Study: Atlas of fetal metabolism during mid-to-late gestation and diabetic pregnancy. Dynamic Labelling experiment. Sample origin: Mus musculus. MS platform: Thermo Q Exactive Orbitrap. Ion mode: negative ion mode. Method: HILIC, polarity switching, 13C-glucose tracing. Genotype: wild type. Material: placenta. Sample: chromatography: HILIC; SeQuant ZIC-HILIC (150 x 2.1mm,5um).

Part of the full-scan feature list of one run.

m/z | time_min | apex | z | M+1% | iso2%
272.8821 | 10.44 | 1.2e5 | - | - | -
195.9044 | 10.44 | 1.1e5 | - | - | -
504.9409 | 10.44 | 9.5e4 | - | - | -
290.9665 | 10.44 | 5.7e4 | - | - | -
526.9223 | 10.44 | 5.2e4 | - | - | -
548.9045 | 10.44 | 2.4e4 | - | - | -
210.9998 | 10.44 | 1.9e4 | - | - | -
323.0272 | 10.44 | 1.7e4 | - | - | -
176.8938 | 10.44 | 1.4e4 | - | - | -
139.0497 | 10.44 | 9.4e3 | - | - | -
108.0552 | 10.44 | 7.9e3 | - | - | -
113.0134 | 10.51 | 1.0e5 | - | - | -
242.8716 | 10.51 | 2.0e4 | - | - | -
189.0391 | 10.51 | 1.4e4 | - | - | -
376.8591 | 10.51 | 1.4e4 | - | - | -
85.0280 | 10.56 | 1.9e5 | - | - | -
162.8918 | 10.56 | 5.5e4 | - | - | -
546.0724 | 10.56 | 5.4e4 | - | - | -
159.8921 | 10.56 | 3.8e4 | - | - | -
160.8909 | 10.56 | 3.6e4 | - | - | -
156.8932 | 10.56 | 3.2e4 | - | - | -
621.0347 | 10.56 | 2.2e4 | - | - | -
164.8938 | 10.56 | 1.9e4 | - | - | -
158.8915 | 10.56 | 1.9e4 | - | - | -
87.0347 | 10.56 | 1.5e4 | - | - | -
145.9819 | 10.56 | 1.1e4 | - | - | -
130.0210 | 10.62 | 1.5e5 | - | - | -
304.0595 | 10.62 | 6.9e4 | - | - | -
86.0313 | 10.62 | 4.6e4 | - | - | -
176.0176 | 10.62 | 4.0e4 | - | - | -
446.9098 | 10.62 | 2.5e4 | - | - | -
356.9202 | 10.62 | 2.4e4 | - | - | -
161.8925 | 10.62 | 2.2e4 | - | - | -
468.8914 | 10.62 | 1.6e4 | - | - | -
224.0816 | 10.62 | 1.1e4 | - | - | -
131.0698 | 10.62 | 1.1e4 | - | - | -
109.9404 | 10.62 | 1.0e4 | - | - | -
185.9629 | 10.62 | 8.3e3 | - | - | -
174.0110 | 10.67 | 1.6e5 | - | - | -
175.0143 | 10.67 | 1.4e5 | - | - | -
405.0266 | 10.67 | 1.3e5 | - | - | -
147.0283 | 10.67 | 1.3e5 | - | - | -
293.9958 | 10.67 | 1.1e5 | - | - | -
217.0147 | 10.67 | 9.4e4 | 1 | 17 | 26
427.0084 | 10.67 | 9.1e4 | - | - | -
274.9750 | 10.67 | 8.6e4 | 1 | 23 | 29
372.9686 | 10.67 | 8.5e4 | - | - | -
340.9461 | 10.67 | 8.2e4 | 1 | 26 | -
131.0244 | 10.67 | 8.1e4 | - | - | -
230.9850 | 10.67 | 7.8e4 | - | - | -
130.9970 | 10.67 | 7.7e4 | - | - | -
407.0332 | 10.67 | 6.8e4 | - | - | -
448.9903 | 10.67 | 6.6e4 | - | - | -
169.0101 | 10.67 | 6.1e4 | - | - | -
332.9588 | 10.67 | 5.9e4 | - | - | -
402.0089 | 10.67 | 4.8e4 | - | - | -
250.9563 | 10.67 | 4.6e4 | - | - | -
154.9970 | 10.67 | 4.4e4 | - | - | -
148.9816 | 10.67 | 4.3e4 | - | - | -
380.9386 | 10.67 | 4.2e4 | - | - | -
354.9407 | 10.67 | 4.0e4 | - | - | -
115.0205 | 10.67 | 4.0e4 | - | - | -
89.0138 | 10.67 | 3.7e4 | - | - | -
310.9771 | 10.67 | 3.7e4 | - | - | -
148.0316 | 10.67 | 3.1e4 | - | - | -
376.9228 | 10.67 | 3.1e4 | - | - | -
424.0878 | 10.67 | 2.8e4 | - | - | -
228.9741 | 10.67 | 2.6e4 | - | - | -
503.9567 | 10.67 | 2.4e4 | - | - | -
216.0182 | 10.67 | 2.3e4 | - | - | -
150.9995 | 10.67 | 2.3e4 | - | - | -
424.0252 | 10.67 | 2.0e4 | - | - | -
672.1101 | 10.67 | 1.7e4 | - | - | -
116.0238 | 10.67 | 1.6e4 | - | - | -
155.1061 | 10.67 | 1.3e4 | - | - | -
150.0003 | 10.67 | 1.1e4 | - | - | -
175.0232 | 10.72 | 7.5e4 | - | - | -
157.0127 | 10.72 | 3.8e4 | - | - | -
386.0316 | 10.72 | 3.3e4 | - | - | -
205.0336 | 10.72 | 2.8e4 | - | - | -
191.0477 | 10.72 | 2.1e4 | - | - | -
103.0385 | 10.72 | 1.5e4 | - | - | -
269.2112 | 10.78 | 1.2e4 | - | - | -
304.0773 | 10.84 | 1.8e5 | 1 | 11 | -
341.9971 | 10.84 | 1.6e5 | 1 | 18 | 17
345.0072 | 10.84 | 1.5e5 | - | - | -
369.5881 | 10.84 | 1.4e5 | - | - | -
360.9691 | 10.84 | 1.1e5 | 1 | 19 | 14
286.0668 | 10.84 | 9.5e4 | - | - | -
260.8912 | 10.84 | 6.4e4 | - | - | -
238.9091 | 10.84 | 4.1e4 | - | - | -
259.0212 | 10.84 | 4.1e4 | - | - | -
168.9891 | 10.84 | 3.4e4 | - | - | -
326.0591 | 10.84 | 3.3e4 | - | - | -
238.8687 | 10.84 | 3.3e4 | - | - | -
762.1654 | 10.84 | 3.1e4 | - | - | -
234.8708 | 10.84 | 2.9e4 | - | - | -
363.9792 | 10.84 | 2.4e4 | - | - | -
366.9890 | 10.84 | 2.3e4 | - | - | -
267.9615 | 10.84 | 2.2e4 | - | - | -
